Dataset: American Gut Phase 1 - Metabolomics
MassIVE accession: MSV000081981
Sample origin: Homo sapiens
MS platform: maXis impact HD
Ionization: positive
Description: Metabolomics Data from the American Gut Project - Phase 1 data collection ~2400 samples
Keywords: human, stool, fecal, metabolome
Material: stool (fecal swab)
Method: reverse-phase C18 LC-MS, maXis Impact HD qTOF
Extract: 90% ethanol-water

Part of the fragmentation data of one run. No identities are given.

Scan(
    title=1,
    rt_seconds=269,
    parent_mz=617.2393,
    data=[(80.053, 24), (87.042, 18), (89.058, 92), (90.062, 3), (102.066, 41), (115.073, 3), (117.089, 10), (124.079, 42), (131.069, 6), (133.084, 100), (134.088, 6), (144.076, 7), (146.093, 33), (155.098, 24), (166.088, 7), (168.106, 17), (175.095, 6), (177.111, 65), (178.115, 3), (188.102, 9), (190.120, 9), (199.125, 17), (210.115, 4), (212.132, 7), (221.137, 25), (222.140, 2), (232.128, 3), (243.151, 13), (243.938, 3), (254.141, 4), (265.164, 13), (309.188, 4), (393.970, 3), (415.247, 3), (475.988, 3), (540.000, 5)]
)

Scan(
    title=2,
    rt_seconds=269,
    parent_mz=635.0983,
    data=[(80.053, 19), (87.042, 18), (89.058, 96), (90.062, 6), (102.066, 33), (111.071, 4), (113.058, 4), (117.089, 12), (124.079, 36), (131.069, 10), (133.084, 100), (134.087, 9), (144.076, 12), (146.093, 36), (155.097, 19), (161.117, 3), (166.089, 10), (168.106, 23), (175.094, 5), (177.111, 64), (178.115, 4), (188.102, 6), (190.119, 11), (199.124, 15), (210.116, 7), (212.135, 3), (219.119, 4), (221.137, 24), (232.126, 5), (243.149, 16), (254.144, 3), (265.162, 12), (276.154, 4), (309.188, 6), (353.217, 3), (437.236, 3)]
)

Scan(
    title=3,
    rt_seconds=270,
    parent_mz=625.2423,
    data=[(80.053, 8), (87.042, 9), (89.058, 38), (102.066, 15), (117.089, 5), (124.079, 24), (131.068, 3), (133.084, 43), (134.088, 3), (144.075, 3), (146.093, 15), (155.098, 14), (166.089, 5), (168.105, 10), (175.096, 3), (177.110, 30), (188.102, 4), (190.119, 5), (199.123, 10), (210.115, 4), (219.120, 2), (221.137, 14), (232.128, 4), (243.150, 5), (246.916, 2), (265.164, 4), (309.189, 3), (393.969, 3), (455.986, 3), (475.990, 2), (540.003, 6), (558.018, 2), (622.028, 100), (623.031, 22)]
)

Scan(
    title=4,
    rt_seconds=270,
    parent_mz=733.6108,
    data=[(80.052, 9), (87.042, 18), (89.058, 57), (90.062, 6), (102.067, 29), (111.072, 4), (113.058, 7), (117.089, 15), (118.093, 4), (124.079, 33), (131.065, 6), (133.084, 100), (144.074, 13), (146.092, 20), (155.098, 17), (159.102, 4), (166.089, 10), (168.105, 13), (175.094, 4), (177.110, 59), (188.104, 9), (190.119, 15), (199.126, 17), (201.112, 4), (210.117, 6), (212.133, 4), (221.135, 24), (232.125, 6), (243.151, 13), (254.143, 6), (265.162, 15), (287.170, 6), (309.189, 8), (320.187, 4), (463.245, 4), (569.307, 4)]
)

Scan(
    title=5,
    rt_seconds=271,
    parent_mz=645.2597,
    data=[(80.053, 20), (87.042, 20), (89.058, 94), (90.061, 6), (102.066, 34), (113.057, 3), (117.089, 11), (124.079, 46), (131.068, 13), (133.084, 100), (138.030, 4), (144.073, 7), (146.093, 30), (155.099, 24), (166.088, 13), (168.107, 21), (175.093, 7), (177.112, 61), (188.103, 8), (190.121, 9), (199.123, 16), (210.114, 10), (212.131, 5), (221.137, 20), (222.140, 3), (232.126, 6), (243.149, 11), (254.143, 3), (263.141, 3), (265.163, 13), (279.818, 3), (283.174, 4), (298.169, 4), (309.184, 5), (331.173, 3), (353.215, 6)]
)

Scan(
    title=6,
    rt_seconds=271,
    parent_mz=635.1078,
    data=[(80.053, 26), (87.042, 16), (89.058, 100), (90.063, 7), (102.066, 38), (111.072, 11), (115.075, 4), (117.089, 14), (122.060, 4), (124.080, 43), (131.068, 6), (133.084, 87), (134.089, 8), (144.077, 15), (146.092, 38), (155.097, 31), (157.084, 5), (161.114, 4), (166.088, 7), (168.105, 21), (177.111, 72), (178.115, 5), (188.103, 10), (190.119, 13), (199.122, 11), (210.117, 9), (221.135, 28), (232.129, 8), (243.153, 11), (254.139, 6), (265.161, 8), (309.190, 9), (327.199, 4), (353.214, 5), (371.221, 5), (397.239, 4)]
)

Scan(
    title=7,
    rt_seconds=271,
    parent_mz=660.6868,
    data=[(80.053, 21), (87.042, 23), (89.058, 82), (90.062, 6), (102.066, 26), (117.090, 10), (124.079, 32), (131.069, 8), (133.084, 100), (134.087, 4), (144.076, 6), (146.092, 33), (155.098, 17), (159.102, 3), (166.088, 8), (168.106, 21), (175.094, 7), (177.111, 71), (178.113, 5), (188.103, 10), (190.119, 15), (199.093, 7), (199.126, 16), (207.784, 4), (210.112, 7), (219.122, 4), (221.137, 27), (232.127, 5), (243.150, 15), (265.163, 6), (276.152, 4), (309.190, 5), (397.241, 4), (481.263, 4), (547.320, 4), (569.317, 5)]
)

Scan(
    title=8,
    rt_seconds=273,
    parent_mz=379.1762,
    data=[(97.057, 7), (109.098, 8), (121.163, 12), (122.103, 9), (133.968, 7), (146.933, 6), (159.118, 12), (161.127, 9), (168.971, 8), (178.121, 7), (185.132, 13), (191.106, 8), (199.146, 10), (201.866, 7), (202.159, 11), (214.052, 6), (232.857, 8), (233.142, 9), (240.149, 6), (241.182, 8), (261.148, 12), (272.865, 5), (285.139, 7), (301.167, 7), (319.151, 6), (320.123, 11), (321.165, 24), (321.209, 7), (327.221, 7), (332.184, 8), (339.220, 6), (350.130, 7), (357.848, 7), (366.985, 8), (377.166, 14), (379.171, 100)]
)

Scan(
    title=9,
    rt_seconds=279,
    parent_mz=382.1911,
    data=[(79.051, 28), (81.072, 9), (93.069, 15), (95.084, 6), (121.100, 60), (122.105, 15), (133.102, 11), (139.110, 9), (143.103, 10), (151.101, 7), (159.006, 7), (179.140, 9), (183.101, 7), (185.022, 6), (195.948, 8), (196.904, 6), (198.048, 9), (199.039, 7), (201.109, 7), (221.026, 6), (221.052, 6), (228.985, 6), (240.943, 6), (251.122, 8), (262.145, 12), (263.158, 6), (290.137, 7), (296.981, 10), (309.056, 7), (320.154, 9), (321.168, 89), (322.172, 13), (323.146, 25), (341.117, 7), (365.225, 6), (382.188, 100)]
)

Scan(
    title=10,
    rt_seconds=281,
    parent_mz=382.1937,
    data=[(93.066, 10), (117.088, 9), (121.098, 58), (125.093, 23), (133.105, 10), (141.902, 10), (159.103, 9), (161.133, 8), (171.005, 8), (195.046, 13), (199.131, 9), (201.122, 19), (203.109, 8), (217.064, 12), (261.058, 15), (261.143, 33), (292.118, 10), (305.119, 15), (320.656, 10), (321.166, 33), (321.823, 16), (322.167, 23), (323.116, 13), (323.146, 24), (323.184, 21), (339.119, 17), (343.109, 12), (347.194, 10), (377.981, 15), (379.825, 12), (382.192, 100)]
)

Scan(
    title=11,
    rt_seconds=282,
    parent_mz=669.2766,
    data=[(80.056, 38), (89.056, 74), (97.061, 10), (99.997, 16), (102.068, 32), (124.078, 22), (133.084, 100), (135.085, 14), (146.094, 33), (155.069, 11), (157.092, 11), (166.091, 11), (168.096, 11), (175.078, 10), (177.110, 44), (188.107, 21), (190.117, 15), (199.119, 17), (205.773, 11), (219.759, 11), (221.137, 40), (227.141, 22), (243.155, 18), (279.824, 12), (287.142, 13), (309.191, 24), (323.843, 13), (407.117, 11), (472.320, 13), (567.131, 11), (595.010, 11), (609.258, 16), (611.255, 14), (655.125, 12), (666.357, 11), (669.274, 90)]
)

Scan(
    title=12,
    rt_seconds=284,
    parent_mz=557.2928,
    data=[(89.057, 16), (102.068, 5), (133.084, 10), (143.101, 5), (144.078, 7), (155.098, 11), (176.083, 4), (177.112, 3), (185.153, 4), (189.046, 4), (207.787, 6), (217.135, 3), (220.098, 4), (221.136, 6), (232.129, 3), (241.188, 4), (246.135, 3), (265.173, 4), (283.176, 3), (330.161, 4), (350.190, 3), (387.196, 3), (393.182, 3), (399.772, 3), (445.157, 3), (457.223, 4), (481.255, 5), (491.192, 3), (503.052, 3), (534.968, 5), (541.386, 4), (547.278, 3), (548.396, 4), (554.272, 6), (555.240, 8), (557.293, 100)]
)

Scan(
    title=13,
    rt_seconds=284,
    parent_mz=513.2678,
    data=[(87.043, 5), (89.059, 5), (95.084, 5), (101.060, 8), (103.074, 6), (107.086, 5), (133.087, 5), (139.034, 9), (159.046, 6), (177.032, 5), (187.028, 5), (193.048, 4), (197.120, 6), (213.052, 7), (239.043, 5), (241.173, 5), (243.190, 4), (255.125, 5), (259.155, 5), (286.994, 5), (291.076, 7), (293.137, 4), (316.015, 5), (337.148, 6), (343.156, 6), (387.157, 5), (408.854, 6), (428.162, 5), (449.992, 7), (453.536, 6), (464.802, 5), (477.303, 5), (494.134, 4), (511.211, 11), (511.250, 6), (513.268, 100)]
)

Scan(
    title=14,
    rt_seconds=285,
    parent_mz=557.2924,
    data=[(80.051, 3), (89.058, 7), (98.062, 3), (115.076, 3), (117.089, 4), (120.079, 4), (129.059, 4), (133.083, 16), (144.078, 6), (168.107, 4), (177.108, 8), (178.121, 4), (195.075, 3), (201.118, 3), (205.010, 3), (213.083, 3), (215.129, 3), (234.143, 4), (235.206, 3), (254.138, 8), (277.812, 4), (302.185, 4), (303.226, 4), (392.719, 4), (412.382, 3), (467.247, 3), (468.135, 3), (496.805, 4), (503.332, 4), (505.377, 4), (524.001, 3), (524.780, 3), (554.263, 4), (555.198, 5), (555.269, 7), (557.297, 100)]
)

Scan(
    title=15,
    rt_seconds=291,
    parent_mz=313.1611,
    data=[(85.058, 5), (95.086, 5), (125.089, 9), (135.075, 10), (139.039, 5), (149.094, 6), (149.120, 6), (156.143, 6), (161.133, 6), (165.094, 5), (169.121, 5), (175.145, 5), (181.117, 5), (187.123, 6), (189.042, 8), (199.057, 5), (209.117, 19), (221.054, 7), (235.167, 6), (251.101, 5), (255.116, 4), (276.204, 6), (297.677, 4), (311.192, 16), (313.161, 100)]
)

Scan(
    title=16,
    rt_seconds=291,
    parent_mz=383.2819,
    data=[(171.136, 100), (172.141, 12), (365.252, 11)]
)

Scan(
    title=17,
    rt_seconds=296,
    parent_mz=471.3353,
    data=[(89.058, 3), (133.084, 3), (171.137, 100), (172.139, 10), (453.305, 13), (454.310, 5), (471.332, 3)]
)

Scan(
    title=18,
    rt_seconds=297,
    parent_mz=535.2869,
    data=[(124.081, 2), (133.084, 2), (135.113, 2), (144.110, 2), (145.088, 2), (163.106, 1), (171.135, 7), (175.085, 2), (177.101, 1), (191.055, 2), (199.124, 2), (208.017, 2), (215.148, 2), (217.158, 2), (219.113, 2), (235.220, 2), (237.142, 2), (261.124, 2), (268.161, 2), (290.158, 4), (302.185, 1), (323.213, 2), (337.200, 1), (362.011, 2), (365.138, 1), (375.127, 2), (377.222, 2), (398.113, 2), (401.260, 2), (439.280, 4), (457.245, 2), (477.892, 2), (513.205, 2), (533.293, 47), (533.538, 2), (535.287, 100)]
)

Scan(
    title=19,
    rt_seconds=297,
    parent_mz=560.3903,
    data=[(89.058, 5), (133.084, 6), (171.137, 100), (172.140, 11), (177.110, 3), (541.358, 18), (542.361, 5), (558.384, 36), (560.390, 2)]
)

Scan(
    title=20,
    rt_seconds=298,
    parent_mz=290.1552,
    data=[(83.049, 3), (139.049, 3), (143.000, 3), (145.014, 6), (151.141, 2), (152.061, 5), (159.028, 3), (162.061, 3), (163.025, 5), (163.056, 3), (166.097, 3), (171.135, 27), (172.140, 3), (174.079, 4), (177.013, 2), (178.998, 3), (183.074, 4), (189.041, 25), (191.049, 2), (196.084, 11), (205.095, 6), (207.055, 7), (218.100, 5), (227.058, 3), (227.106, 8), (227.234, 2), (233.069, 13), (234.071, 2), (237.066, 2), (242.244, 2), (251.079, 16), (265.094, 3), (268.203, 3), (277.094, 23), (290.155, 100)]
)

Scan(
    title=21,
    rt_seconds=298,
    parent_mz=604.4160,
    data=[(89.058, 6), (133.084, 8), (171.137, 100), (172.140, 12), (177.111, 2), (463.251, 2), (585.384, 15), (586.387, 5), (602.411, 47), (604.415, 3)]
)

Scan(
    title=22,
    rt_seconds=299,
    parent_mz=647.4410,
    data=[(89.058, 8), (133.084, 6), (171.136, 100), (172.140, 11), (177.111, 2), (629.410, 12), (630.414, 4), (647.441, 18)]
)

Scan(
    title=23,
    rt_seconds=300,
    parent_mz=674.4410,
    data=[(89.058, 7), (133.084, 8), (171.137, 100), (172.140, 10), (177.112, 5), (303.218, 3), (674.442, 3)]
)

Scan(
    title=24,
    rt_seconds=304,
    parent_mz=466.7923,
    data=[(80.052, 4), (89.057, 10), (93.062, 4), (97.098, 3), (105.068, 4), (117.085, 6), (120.088, 4), (133.083, 18), (147.114, 7), (152.058, 4), (157.087, 6), (163.123, 5), (171.137, 100), (172.139, 15), (175.122, 4), (193.158, 5), (233.065, 4), (243.147, 4), (251.160, 5), (265.177, 5), (287.161, 6), (290.730, 4), (347.182, 7), (348.194, 5), (373.135, 7), (385.233, 5), (391.150, 12), (407.203, 15), (408.234, 4), (409.157, 5), (411.183, 4), (414.157, 6), (418.148, 5), (447.113, 6), (458.289, 4)]
)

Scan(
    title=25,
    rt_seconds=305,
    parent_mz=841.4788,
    data=[(81.069, 5), (89.059, 14), (117.073, 6), (132.988, 5), (133.093, 7), (169.098, 7), (171.135, 6), (199.129, 12), (207.116, 5), (215.127, 6), (225.008, 6), (265.178, 5), (358.200, 5), (473.802, 6), (480.133, 5), (487.163, 6), (499.227, 5), (541.253, 6), (553.334, 5), (602.272, 7), (639.349, 7), (661.288, 5), (675.877, 5), (682.764, 7), (709.862, 5), (714.404, 7), (739.383, 6), (745.493, 9), (758.603, 6), (763.541, 9), (781.350, 6), (838.473, 8), (838.533, 7), (839.484, 5), (839.520, 6), (841.475, 100)]
)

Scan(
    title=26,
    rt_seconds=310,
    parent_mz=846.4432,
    data=[(119.085, 85), (120.086, 7), (124.083, 3), (133.068, 5), (133.083, 4), (135.078, 29), (136.084, 4), (147.060, 5), (157.095, 2), (281.138, 18), (282.133, 2), (282.158, 4), (295.126, 2), (303.140, 3), (349.174, 2), (349.196, 2), (406.191, 3), (415.212, 100), (416.211, 25), (417.220, 3), (432.237, 36), (433.110, 2), (433.238, 10), (434.242, 5), (437.192, 50), (438.192, 7), (499.314, 3), (518.271, 3), (543.309, 4), (685.331, 3), (726.375, 3), (745.513, 4), (746.529, 2), (763.512, 9), (843.358, 3), (843.984, 3)]
)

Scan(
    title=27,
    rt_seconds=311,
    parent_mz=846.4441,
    data=[(87.045, 6), (109.028, 4), (109.102, 4), (119.058, 4), (119.083, 69), (129.051, 9), (133.065, 7), (135.080, 25), (147.060, 7), (180.089, 3), (247.118, 4), (267.110, 3), (277.115, 6), (281.134, 18), (295.127, 4), (307.264, 3), (336.039, 3), (397.191, 5), (415.088, 3), (415.211, 100), (416.215, 24), (417.210, 3), (432.237, 37), (433.243, 15), (437.192, 29), (478.838, 4), (485.254, 4), (557.338, 4), (630.245, 4), (637.570, 4), (664.318, 3), (677.856, 4), (745.494, 5), (763.554, 3), (778.726, 4), (787.428, 3)]
)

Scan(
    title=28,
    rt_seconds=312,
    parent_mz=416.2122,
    data=[(95.086, 2), (107.081, 6), (119.084, 100), (120.086, 16), (133.065, 3), (135.079, 16), (136.077, 3), (322.179, 2), (335.146, 3), (355.124, 3), (373.127, 2), (391.142, 2), (416.217, 3)]
)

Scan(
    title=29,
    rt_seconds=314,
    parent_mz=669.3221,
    data=[(89.059, 11), (126.077, 5), (133.086, 4), (144.073, 5), (159.113, 3), (169.033, 6), (173.133, 4), (175.100, 4), (177.107, 3), (190.116, 4), (199.123, 6), (221.143, 5), (309.196, 3), (335.122, 3), (335.181, 4), (357.145, 100), (358.149, 19), (359.151, 5), (409.278, 5), (415.262, 4), (438.137, 6), (448.235, 4), (474.778, 5), (489.332, 4), (512.982, 4), (527.806, 4), (571.207, 4), (571.338, 9), (587.424, 4), (589.349, 4), (612.522, 4), (631.338, 4), (666.399, 4), (667.286, 4), (667.388, 4), (669.317, 27)]
)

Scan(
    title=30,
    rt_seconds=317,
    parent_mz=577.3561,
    data=[(80.979, 6), (89.061, 7), (104.999, 6), (121.101, 6), (124.071, 7), (129.068, 6), (130.069, 5), (131.082, 6), (133.080, 9), (144.075, 6), (147.119, 6), (155.094, 7), (160.081, 6), (161.131, 8), (163.089, 6), (177.108, 9), (195.032, 8), (215.147, 8), (215.182, 7), (278.149, 7), (290.156, 6), (306.115, 7), (335.217, 6), (349.187, 7), (395.255, 7), (431.245, 7), (446.078, 9), (501.272, 6), (520.270, 6), (534.072, 6), (544.312, 7), (574.361, 12), (575.337, 10), (575.376, 9), (575.836, 10), (577.353, 100)]
)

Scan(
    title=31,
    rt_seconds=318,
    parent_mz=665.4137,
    data=[(89.052, 6), (124.079, 5), (133.081, 5), (144.076, 5), (177.110, 5), (188.165, 5), (220.009, 5), (249.144, 5), (265.170, 5), (268.199, 4), (282.981, 4), (291.125, 6), (315.179, 4), (335.125, 4), (335.161, 11), (336.161, 6), (337.172, 5), (353.222, 7), (357.144, 45), (358.149, 7), (363.258, 5), (387.154, 4), (396.472, 8), (447.272, 4), (457.141, 7), (519.322, 4), (549.260, 8), (588.265, 5), (590.360, 4), (591.364, 5), (603.320, 4), (627.266, 4), (660.369, 4), (663.433, 15), (663.848, 6), (665.409, 100)]
)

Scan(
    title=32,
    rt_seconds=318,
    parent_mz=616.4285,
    data=[(89.059, 42), (177.112, 26), (185.152, 100), (195.118, 26), (221.137, 28), (226.912, 27), (227.923, 77), (228.911, 32), (229.918, 40), (232.919, 25), (243.936, 30), (244.922, 40), (245.936, 41), (247.931, 28), (267.943, 43), (269.936, 28), (289.947, 42), (290.922, 27), (291.934, 34), (309.954, 34), (311.942, 33), (329.955, 38), (331.951, 36), (351.958, 37), (391.978, 34), (393.971, 64), (413.964, 26), (435.979, 30), (455.986, 35), (475.996, 47), (477.991, 59), (540.009, 63), (558.021, 69), (599.404, 39), (613.348, 66), (616.429, 92)]
)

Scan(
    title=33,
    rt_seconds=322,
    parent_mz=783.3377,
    data=[(121.100, 6), (124.077, 7), (131.082, 14), (133.088, 10), (143.067, 9), (144.098, 6), (155.073, 6), (155.097, 10), (159.115, 8), (197.151, 6), (265.176, 6), (281.185, 9), (281.202, 8), (323.252, 20), (369.162, 9), (371.239, 7), (375.120, 6), (381.131, 7), (401.241, 7), (423.220, 13), (445.261, 8), (461.758, 8), (543.294, 13), (564.330, 10), (614.364, 7), (657.319, 8), (663.320, 10), (679.841, 9), (698.379, 8), (717.328, 10), (717.592, 7), (723.321, 27), (724.321, 11), (736.338, 10), (781.472, 10), (783.346, 100)]
)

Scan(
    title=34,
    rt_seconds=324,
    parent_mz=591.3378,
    data=[(89.060, 5), (118.083, 4), (124.077, 6), (133.081, 4), (153.078, 4), (163.037, 4), (166.088, 5), (171.139, 5), (173.137, 8), (179.140, 5), (185.141, 5), (189.162, 4), (207.135, 5), (213.158, 4), (222.136, 4), (232.146, 4), (269.213, 4), (295.171, 4), (301.253, 4), (327.715, 6), (333.216, 5), (334.160, 6), (351.198, 4), (351.227, 4), (392.264, 7), (396.155, 7), (404.709, 4), (415.217, 4), (431.694, 4), (437.723, 5), (501.308, 5), (513.279, 4), (535.200, 6), (535.268, 4), (589.364, 9), (591.339, 100)]
)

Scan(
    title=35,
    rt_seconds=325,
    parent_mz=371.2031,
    data=[(81.031, 2), (89.055, 2), (109.100, 3), (122.104, 2), (157.102, 2), (175.093, 1), (185.130, 2), (193.160, 2), (196.040, 1), (202.078, 2), (252.193, 1), (253.121, 1), (307.943, 1), (307.986, 2), (311.306, 1), (327.199, 3), (328.197, 3), (329.198, 2), (347.219, 3), (369.208, 2), (369.258, 3), (371.203, 100)]
)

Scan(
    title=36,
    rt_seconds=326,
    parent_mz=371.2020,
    data=[(95.013, 2), (111.116, 3), (117.070, 2), (123.041, 2), (133.097, 3), (143.087, 1), (152.116, 1), (162.072, 2), (200.091, 2), (211.212, 2), (218.107, 1), (223.927, 2), (252.781, 2), (253.141, 2), (259.246, 2), (268.259, 2), (310.019, 2), (327.200, 1), (328.194, 2), (329.196, 3), (336.331, 1), (346.206, 4), (347.210, 4), (355.270, 3), (356.366, 1), (365.153, 2), (367.179, 2), (369.242, 2), (371.203, 100)]
)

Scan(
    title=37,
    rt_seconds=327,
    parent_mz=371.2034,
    data=[(91.054, 11), (134.020, 10), (135.112, 8), (185.020, 8), (193.122, 6), (210.090, 7), (211.137, 7), (222.981, 5), (230.102, 8), (249.186, 12), (253.171, 7), (268.264, 7), (280.855, 5), (328.196, 6), (329.205, 7), (333.205, 9), (356.328, 8), (369.225, 9), (371.202, 100)]
)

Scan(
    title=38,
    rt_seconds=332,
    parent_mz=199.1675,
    data=[(84.957, 7), (115.971, 5), (189.095, 10), (199.168, 100)]
)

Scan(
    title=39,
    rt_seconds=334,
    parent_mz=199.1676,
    data=[(85.099, 4), (88.074, 6), (95.084, 4), (100.063, 1), (102.089, 4), (128.024, 2), (144.135, 2), (153.954, 2), (155.127, 2), (158.150, 2), (158.961, 4), (199.168, 100)]
)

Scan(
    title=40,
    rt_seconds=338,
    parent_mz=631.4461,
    data=[(89.058, 6), (133.083, 5), (177.111, 3), (199.168, 100), (200.172, 10), (613.415, 9), (614.417, 4), (631.446, 12)]
)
